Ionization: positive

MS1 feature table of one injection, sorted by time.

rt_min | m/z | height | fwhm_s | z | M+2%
17.40 | 948.723 | 7.7e1 | 7 | - | -
17.40 | 612.164 | 7.6e1 | 3 | - | -
17.40 | 427.295 | 6.2e1 | 3 | - | -
17.40 | 392.300 | 5.0e1 | 5 | - | -
17.41 | 647.567 | 1.4e2 | 4 | - | -
17.41 | 480.428 | 1.4e2 | 13 | - | -
17.41 | 429.309 | 1.3e2 | 7 | - | -
17.41 | 595.484 | 1.2e2 | 7 | - | -
17.41 | 704.675 | 8.0e1 | 4 | - | -
17.41 | 583.590 | 6.8e1 | 8 | - | -
17.41 | 768.658 | 5.7e1 | 6 | - | -
17.42 | 648.620 | 1.5e2 | 5 | - | -
17.42 | 597.491 | 1.4e2 | 6 | - | -
17.42 | 424.361 | 1.3e2 | 5 | - | -
17.42 | 544.460 | 1.3e2 | 10 | - | -
17.42 | 511.482 | 1.2e2 | 12 | - | -
17.42 | 619.448 | 9.7e1 | 3 | - | -
17.42 | 909.652 | 8.2e1 | 4 | - | -
17.42 | 740.635 | 7.8e1 | 7 | - | -
17.42 | 434.356 | 5.7e1 | 9 | - | -
17.42 | 937.746 | 4.0e1 | 6 | - | -
17.43 | 610.609 | 1.5e2 | 8 | - | -
17.43 | 657.546 | 1.3e2 | 6 | - | -
17.43 | 904.689 | 1.1e2 | 6 | - | -
17.43 | 408.343 | 1.1e2 | 24 | - | -
17.43 | 661.507 | 1.0e2 | 6 | - | -
17.43 | 471.354 | 9.9e1 | 3 | - | -
17.43 | 336.287 | 4.7e1 | 4 | - | -
17.44 | 540.530 | 1.4e2 | 18 | - | -
17.44 | 861.669 | 9.3e1 | 8 | - | -
17.44 | 866.638 | 7.0e1 | 2 | - | -
17.44 | 398.346 | 4.7e1 | 10 | - | -
17.44 | 761.570 | 4.7e1 | 3 | - | -
17.44 | 556.575 | 4.5e1 | 4 | - | -
17.44 | 642.548 | 1.6e2 | 15 | - | -
17.44 | 541.443 | 1.5e2 | 6 | - | -
17.44 | 539.509 | 1.3e2 | 5 | - | -
17.44 | 671.565 | 1.1e2 | 10 | - | -
17.44 | 697.583 | 1.1e2 | 10 | - | -
17.44 | 525.405 | 9.3e1 | 3 | - | -
17.44 | 436.379 | 7.2e1 | 5 | - | -
17.44 | 830.645 | 5.9e1 | 8 | - | -
17.44 | 1037.886 | 4.3e1 | 2 | - | -
17.45 | 478.419 | 1.2e2 | 8 | - | -
17.45 | 598.501 | 1.2e2 | 3 | - | -
17.45 | 747.561 | 7.8e1 | 6 | - | -
17.45 | 790.602 | 6.9e1 | 8 | 1 | -
17.45 | 716.536 | 6.3e1 | 10 | - | -
17.45 | 472.375 | 6.1e1 | 5 | - | -
17.46 | 626.547 | 1.3e2 | 6 | - | -
17.46 | 335.275 | 1.2e2 | 5 | - | -
17.46 | 568.568 | 1.2e2 | 6 | - | -
17.46 | 450.381 | 1.0e2 | 15 | - | -
17.46 | 667.556 | 8.8e1 | 6 | - | -
17.46 | 367.307 | 6.6e1 | 6 | - | -
17.46 | 355.289 | 4.6e1 | 3 | - | -
17.47 | 662.613 | 1.6e2 | 6 | - | -
17.47 | 555.444 | 1.4e2 | 7 | - | -
17.47 | 581.472 | 1.2e2 | 4 | - | -
17.47 | 719.550 | 7.9e1 | 4 | - | -
17.47 | 743.582 | 6.1e1 | 5 | - | -
17.48 | 417.309 | 1.5e2 | 31 | 1 | -
17.48 | 703.559 | 1.3e2 | 6 | - | -
17.48 | 492.433 | 1.3e2 | 5 | - | -
17.48 | 102.088 | 1.0e2 | 50 | - | -
17.48 | 425.370 | 9.9e1 | 6 | - | -
17.48 | 514.410 | 8.2e1 | 6 | - | -
17.48 | 821.579 | 7.8e1 | 7 | - | -
17.48 | 787.631 | 6.9e1 | 7 | - | -
17.48 | 759.584 | 4.9e1 | 6 | - | -
17.49 | 558.470 | 1.4e2 | 4 | - | -
17.49 | 777.555 | 1.1e2 | 5 | - | -
17.49 | 721.569 | 8.9e1 | 3 | - | -
17.49 | 460.355 | 8.2e1 | 5 | - | -
17.49 | 744.578 | 8.0e1 | 6 | - | -
17.49 | 715.599 | 7.9e1 | 7 | - | -
17.49 | 577.382 | 5.1e1 | 6 | - | -
17.49 | 774.235 | 4.7e1 | 6 | - | -
17.49 | 382.322 | 4.7e1 | 4 | - | -
17.50 | 612.520 | 1.6e2 | 15 | - | -
17.50 | 759.216 | 1.5e2 | 13 | - | -
17.50 | 609.497 | 1.2e2 | 5 | - | -
17.50 | 777.570 | 1.2e2 | 5 | - | -
17.50 | 674.622 | 1.2e2 | 18 | - | -
17.50 | 746.561 | 1.1e2 | 30 | - | -
17.50 | 714.616 | 1.1e2 | 8 | - | -
17.50 | 724.616 | 7.5e1 | 11 | - | -
17.50 | 707.487 | 7.1e1 | 6 | - | -
17.50 | 470.446 | 7.0e1 | 10 | - | -
17.50 | 904.707 | 5.4e1 | 3 | - | -
17.50 | 527.529 | 4.4e1 | 5 | - | -
17.50 | 575.505 | 1.5e2 | 7 | - | -
17.50 | 687.581 | 1.3e2 | 4 | - | -
17.50 | 435.359 | 9.5e1 | 3 | - | -
17.50 | 727.605 | 8.3e1 | 7 | - | -
17.50 | 739.616 | 6.6e1 | 10 | - | -
17.50 | 772.234 | 5.7e1 | 11 | - | -
17.50 | 352.293 | 5.4e1 | 6 | - | -
17.50 | 322.288 | 4.4e1 | 3 | - | -
17.51 | 597.493 | 1.5e2 | 4 | - | -
17.51 | 635.584 | 1.5e2 | 7 | - | -
17.51 | 733.551 | 1.4e2 | 8 | 1 | -
17.51 | 726.614 | 1.1e2 | 20 | - | -
17.51 | 676.649 | 1.1e2 | 7 | - | -
17.51 | 742.605 | 1.0e2 | 13 | - | -
17.51 | 488.393 | 8.9e1 | 6 | - | -
17.51 | 338.335 | 6.5e1 | 10 | - | -
17.51 | 760.575 | 5.6e1 | 4 | - | -
17.51 | 789.614 | 5.4e1 | 5 | - | -
17.51 | 456.442 | 4.6e1 | 3 | - | -
17.52 | 760.211 | 1.4e2 | 16 | 1 | 34
17.52 | 713.585 | 8.6e1 | 4 | - | -
17.52 | 427.295 | 5.2e1 | 8 | - | -
17.52 | 392.302 | 4.6e1 | 4 | - | -
17.52 | 611.184 | 4.0e1 | 5 | - | -
17.53 | 455.388 | 1.5e2 | 5 | - | -
17.53 | 584.486 | 1.5e2 | 3 | - | -
17.53 | 510.483 | 1.5e2 | 3 | - | -
17.53 | 541.433 | 1.3e2 | 4 | - | -
17.53 | 540.439 | 1.2e2 | 9 | - | -
17.53 | 335.272 | 1.1e2 | 8 | - | -
17.53 | 512.506 | 1.1e2 | 11 | - | -
17.54 | 654.560 | 1.6e2 | 13 | - | -
17.54 | 438.375 | 1.4e2 | 18 | - | -
17.54 | 409.344 | 1.2e2 | 13 | - | -
17.54 | 512.498 | 1.0e2 | 8 | - | -
17.54 | 539.415 | 9.6e1 | 4 | - | -
17.54 | 422.353 | 8.2e1 | 15 | - | -
17.54 | 731.594 | 7.2e1 | 3 | - | -
17.54 | 755.628 | 6.0e1 | 5 | - | -
17.54 | 556.559 | 5.3e1 | 4 | - | -
17.55 | 654.552 | 1.5e2 | 4 | - | -
17.55 | 380.320 | 7.0e1 | 3 | - | -
17.55 | 430.318 | 6.1e1 | 11 | - | -
17.55 | 712.603 | 1.4e2 | 48 | 1 | -
17.55 | 673.559 | 1.3e2 | 9 | - | -
17.55 | 701.588 | 1.1e2 | 7 | - | -
17.55 | 671.566 | 1.1e2 | 4 | - | -
17.55 | 696.595 | 8.5e1 | 3 | - | -
17.56 | 526.515 | 1.2e2 | 5 | - | -
17.56 | 483.443 | 1.2e2 | 8 | - | -
17.56 | 516.432 | 1.1e2 | 4 | - | -
17.56 | 697.569 | 1.1e2 | 6 | - | -
17.56 | 474.381 | 8.3e1 | 7 | - | -
17.56 | 394.327 | 7.8e1 | 8 | - | -
17.56 | 457.344 | 6.7e1 | 5 | - | -
17.56 | 701.206 | 6.0e1 | 4 | - | -
17.56 | 354.283 | 5.8e1 | 11 | - | -
17.56 | 610.173 | 4.9e1 | 5 | - | -
17.56 | 773.239 | 4.8e1 | 6 | - | -
17.56 | 569.580 | 4.5e1 | 6 | - | -
17.57 | 639.534 | 1.4e2 | 4 | - | -
17.57 | 689.537 | 1.1e2 | 10 | - | -
17.57 | 497.378 | 9.2e1 | 3 | - | -
17.58 | 625.545 | 1.4e2 | 4 | - | -
17.58 | 655.547 | 1.2e2 | 8 | - | -
17.58 | 733.558 | 9.3e1 | 3 | - | -
17.58 | 381.313 | 8.6e1 | 8 | - | -
17.58 | 747.570 | 8.3e1 | 7 | - | -
17.58 | 663.641 | 7.1e1 | 5 | - | -
17.58 | 778.600 | 5.4e1 | 3 | - | -
17.58 | 1009.811 | 4.1e1 | 4 | - | -
17.59 | 673.572 | 1.2e2 | 5 | - | -
17.59 | 759.595 | 6.4e1 | 4 | - | -
17.60 | 599.505 | 1.6e2 | 7 | - | -
17.60 | 728.596 | 1.2e2 | 9 | - | -
17.60 | 402.283 | 6.2e1 | 13 | - | -
17.60 | 790.594 | 5.9e1 | 6 | - | -
17.61 | 541.446 | 1.4e2 | 3 | - | -
17.61 | 464.400 | 1.4e2 | 14 | - | -
17.61 | 593.557 | 1.4e2 | 3 | - | -
17.61 | 533.360 | 9.8e1 | 10 | - | -
17.61 | 717.554 | 7.6e1 | 9 | - | -
17.61 | 661.476 | 6.4e1 | 4 | - | -
17.61 | 702.668 | 6.2e1 | 3 | - | -
17.61 | 145.985 | 4.9e1 | 4 | - | -
17.61 | 458.359 | 4.7e1 | 7 | - | -
17.61 | 703.550 | 1.4e2 | 15 | - | -
17.61 | 568.566 | 1.1e2 | 7 | - | -
17.61 | 424.355 | 1.1e2 | 5 | - | -
17.61 | 217.101 | 1.0e2 | 58 | - | -
17.61 | 502.414 | 9.2e1 | 5 | - | -
17.61 | 229.138 | 4.4e1 | 5 | - | -
17.62 | 273.162 | 1.5e2 | 36 | - | -
17.62 | 425.365 | 1.1e2 | 17 | - | -
17.63 | 560.489 | 1.6e2 | 6 | - | -
17.63 | 497.459 | 1.1e2 | 5 | - | -
17.63 | 434.373 | 7.5e1 | 4 | - | -
17.63 | 745.575 | 6.7e1 | 8 | - | -
17.63 | 750.518 | 5.2e1 | 4 | - | -
17.63 | 621.407 | 5.1e1 | 4 | - | -
17.63 | 358.256 | 4.7e1 | 6 | - | -
17.64 | 612.526 | 1.5e2 | 4 | - | -
17.64 | 642.549 | 1.5e2 | 12 | - | -
17.64 | 453.396 | 1.5e2 | 2 | - | -
17.64 | 443.330 | 1.4e2 | 4 | 1 | -
17.64 | 544.452 | 1.3e2 | 6 | - | -
17.64 | 660.623 | 1.2e2 | 4 | - | -
17.64 | 711.600 | 7.7e1 | 5 | - | -
17.64 | 733.547 | 7.6e1 | 2 | - | -
